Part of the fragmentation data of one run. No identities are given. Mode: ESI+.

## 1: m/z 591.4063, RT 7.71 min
{"peakList": [[588.7005, 471], [591.4069, 9999]]}

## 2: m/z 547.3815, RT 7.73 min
{"peakList": [[546.3343, 2204], [546.8373, 1337], [547.3820, 9999]]}

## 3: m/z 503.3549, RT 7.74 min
{"peakList": [[307.2666, 797], [503.3549, 9999]]}

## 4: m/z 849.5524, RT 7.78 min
{"peakList": [[308.2650, 350], [807.9866, 373], [849.5527, 9999]]}

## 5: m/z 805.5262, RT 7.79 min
{"peakList": [[308.2624, 309], [805.5270, 9999]]}

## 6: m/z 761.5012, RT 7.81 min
{"peakList": [[307.2617, 447], [761.5005, 9999]]}

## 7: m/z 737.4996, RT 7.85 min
{"peakList": [[133.0846, 365], [735.4974, 761], [737.5001, 9999]]}

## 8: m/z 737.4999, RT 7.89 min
{"peakList": [[735.4767, 229], [737.5016, 9999]]}

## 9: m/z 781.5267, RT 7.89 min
{"peakList": [[779.4976, 193], [781.5274, 9999]]}

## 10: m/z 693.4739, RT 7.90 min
{"peakList": [[133.0875, 143], [393.1608, 167], [399.1770, 145], [691.4570, 313], [693.4751, 9999]]}

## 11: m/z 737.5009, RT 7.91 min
{"peakList": [[735.4854, 131], [737.5005, 9999]]}

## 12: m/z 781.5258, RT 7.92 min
{"peakList": [[781.5267, 9999]]}

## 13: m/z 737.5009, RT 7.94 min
{"peakList": [[399.1821, 119], [737.5013, 9999]]}

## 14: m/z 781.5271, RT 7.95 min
{"peakList": [[184.0721, 261], [781.5273, 9999]]}

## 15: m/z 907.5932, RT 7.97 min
{"peakList": [[133.0844, 274], [307.2621, 434], [308.2616, 314], [907.5962, 9999]]}

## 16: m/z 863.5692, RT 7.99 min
{"peakList": [[133.0863, 255], [863.5701, 9999]]}

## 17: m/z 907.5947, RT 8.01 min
{"peakList": [[133.0850, 366], [177.1130, 278], [609.3507, 289], [904.5638, 247], [907.5959, 9999]]}

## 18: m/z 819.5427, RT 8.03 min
{"peakList": [[133.0889, 256], [177.1147, 187], [341.2661, 1405], [342.2685, 462], [421.2199, 450], [422.2287, 220], [443.2036, 292], [819.5435, 9999]]}

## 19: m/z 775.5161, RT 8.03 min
{"peakList": [[133.0855, 242], [341.2654, 176], [358.3651, 928], [359.3690, 139], [661.4125, 130], [775.5165, 9999]]}

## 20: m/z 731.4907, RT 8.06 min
{"peakList": [[133.0844, 390], [177.1124, 296], [731.4904, 9999]]}

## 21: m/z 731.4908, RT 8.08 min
{"peakList": [[133.0856, 712], [169.1947, 495], [177.1115, 1058], [221.1350, 463], [731.4906, 9999]]}

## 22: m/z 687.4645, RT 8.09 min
{"peakList": [[133.0854, 861], [177.1118, 635], [221.1371, 401], [671.4901, 266], [684.4334, 319], [687.4639, 9999]]}

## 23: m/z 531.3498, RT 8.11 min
{"peakList": [[340.3610, 390], [529.3702, 1452], [531.3500, 9999]]}

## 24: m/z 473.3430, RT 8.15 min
{"peakList": [[472.2979, 264], [472.7986, 266], [473.3435, 9999]]}

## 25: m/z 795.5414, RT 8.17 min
{"peakList": [[622.3877, 777], [622.8943, 555], [793.5247, 633], [795.5386, 9999]]}

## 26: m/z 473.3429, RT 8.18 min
{"peakList": [[115.9640, 268], [213.9330, 173], [473.3444, 9999]]}

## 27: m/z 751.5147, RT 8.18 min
{"peakList": [[133.0847, 506], [749.5001, 344], [751.5168, 9999]]}

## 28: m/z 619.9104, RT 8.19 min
{"peakList": [[133.0846, 4831], [144.0764, 5140], [177.1142, 4885], [193.1298, 5111], [289.1633, 3193], [617.4248, 9999]]}

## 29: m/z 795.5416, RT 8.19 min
{"peakList": [[793.5151, 428], [795.5435, 9999]]}

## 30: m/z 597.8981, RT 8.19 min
{"peakList": [[133.0851, 5136], [144.0769, 1765], [166.0875, 2649], [177.1132, 4558], [188.1039, 1660], [333.1888, 3530], [377.2138, 2556], [595.3806, 9999], [596.3831, 6889]]}

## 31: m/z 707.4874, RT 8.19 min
{"peakList": [[705.4706, 514], [707.4905, 9999]]}

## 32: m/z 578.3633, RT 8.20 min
{"peakList": [[133.0859, 524], [144.0761, 235], [166.0901, 177], [177.1129, 361], [221.1395, 218], [289.1622, 270], [333.1876, 331], [377.2180, 276], [575.2804, 235], [575.3560, 442], [575.4134, 999], [575.8504, 300], [576.2811, 214], [576.4121, 929], [578.3630, 9999]]}

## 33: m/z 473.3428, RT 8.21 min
{"peakList": [[133.0858, 206], [181.0544, 134], [473.3452, 9999]]}

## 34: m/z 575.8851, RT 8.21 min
{"peakList": [[133.0869, 8623], [144.0765, 6469], [166.0889, 6282], [177.1128, 7092], [215.1245, 5970], [221.1344, 4187], [283.2606, 5752], [289.1601, 3969], [333.1889, 8846], [377.2155, 5814], [399.2768, 3562], [573.3966, 9999]]}

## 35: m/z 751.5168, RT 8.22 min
{"peakList": [[578.3559, 370], [749.5021, 361], [751.5162, 9999]]}

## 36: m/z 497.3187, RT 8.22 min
{"peakList": [[133.0862, 659], [144.0778, 495], [177.1093, 934], [494.3047, 720], [497.3168, 9999]]}

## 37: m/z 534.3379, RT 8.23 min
{"peakList": [[102.0670, 147], [133.0857, 561], [144.0770, 279], [166.0894, 177], [177.1116, 443], [289.1598, 153], [333.1911, 260], [377.2163, 165], [399.2724, 135], [531.2558, 249], [531.3352, 302], [531.3851, 926], [531.8335, 400], [532.2510, 218], [532.3442, 284], [532.3901, 788], [534.3375, 9999]]}

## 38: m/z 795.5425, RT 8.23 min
{"peakList": [[177.1097, 117], [793.5354, 117], [795.5437, 9999]]}

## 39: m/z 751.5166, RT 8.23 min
{"peakList": [[749.4999, 209], [751.5170, 9999]]}

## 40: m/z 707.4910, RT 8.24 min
{"peakList": [[133.0839, 146], [534.3367, 209], [534.8333, 175], [535.3423, 130], [705.4611, 316], [705.9271, 128], [707.4897, 9999]]}

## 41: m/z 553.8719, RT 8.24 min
{"peakList": [[133.0859, 3008], [144.0767, 1219], [166.0875, 875], [177.1104, 1360], [188.1039, 1296], [221.1366, 851], [333.1864, 1758], [473.3455, 4875], [474.3498, 1578], [519.3317, 882], [551.3545, 9999], [552.3582, 3960]]}

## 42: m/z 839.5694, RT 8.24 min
{"peakList": [[133.0877, 136], [839.5681, 9999]]}

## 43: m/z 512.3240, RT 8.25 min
{"peakList": [[133.0863, 427], [144.0757, 141], [166.0889, 150], [177.1118, 353], [188.1020, 114], [221.1398, 142], [277.0946, 106], [287.1462, 117], [289.1613, 209], [333.1880, 166], [377.2117, 147], [429.3161, 129], [509.3144, 416], [509.8158, 524], [510.3143, 218], [512.3240, 9999]]}

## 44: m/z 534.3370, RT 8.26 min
{"peakList": [[133.0854, 367], [166.0878, 310], [177.1077, 312], [333.1873, 338], [377.2091, 276], [531.3290, 381], [531.3875, 3423], [531.8345, 374], [532.3367, 393], [532.3886, 3403], [534.3369, 9999]]}

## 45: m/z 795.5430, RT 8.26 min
{"peakList": [[133.0857, 110], [177.1106, 80], [795.5434, 9999]]}

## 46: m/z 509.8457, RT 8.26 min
{"peakList": [[133.0850, 3501], [134.0916, 743], [144.0754, 1760], [166.0881, 1042], [177.1112, 1614], [199.0952, 737], [218.0987, 1029], [221.1409, 845], [233.0672, 826], [289.1638, 1931], [333.1891, 1556], [377.2114, 1556], [429.3171, 1481], [430.3178, 826], [475.3089, 673], [507.3265, 9999], [508.3301, 3874]]}

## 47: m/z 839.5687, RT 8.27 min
{"peakList": [[133.0830, 194], [159.1354, 133], [839.5693, 9999]]}

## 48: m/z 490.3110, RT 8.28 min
{"peakList": [[133.0864, 390], [144.0754, 279], [145.0155, 142], [166.0885, 190], [177.1119, 594], [189.0414, 141], [221.1374, 196], [277.0970, 146], [289.1638, 196], [333.1891, 243], [375.1959, 138], [377.2143, 169], [384.1586, 143], [401.1632, 323], [402.1695, 158], [419.1798, 188], [420.1765, 138], [487.3013, 676], [487.3602, 1979], [487.8046, 425], [488.3060, 289], [488.3622, 1210], [490.3112, 9999]]}

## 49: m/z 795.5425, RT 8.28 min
{"peakList": [[177.1123, 104], [792.5763, 74], [795.5429, 9999]]}

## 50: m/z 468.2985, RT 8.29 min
{"peakList": [[133.0855, 464], [177.1105, 429], [221.1377, 215], [333.1901, 253], [377.2169, 179], [465.2916, 876], [465.7909, 698], [466.2881, 319], [468.2978, 9999]]}

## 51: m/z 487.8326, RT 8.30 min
{"peakList": [[133.0846, 8472], [144.0794, 6326], [177.1119, 5453], [289.1659, 4364], [333.1869, 4580], [365.1515, 4108], [401.1649, 5744], [481.2582, 6545], [485.3437, 9999]]}

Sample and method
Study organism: Homo sapiens
Acquired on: maXis
Material: child mattress dust
Health: no asthma
Dataset: Mattress Dust
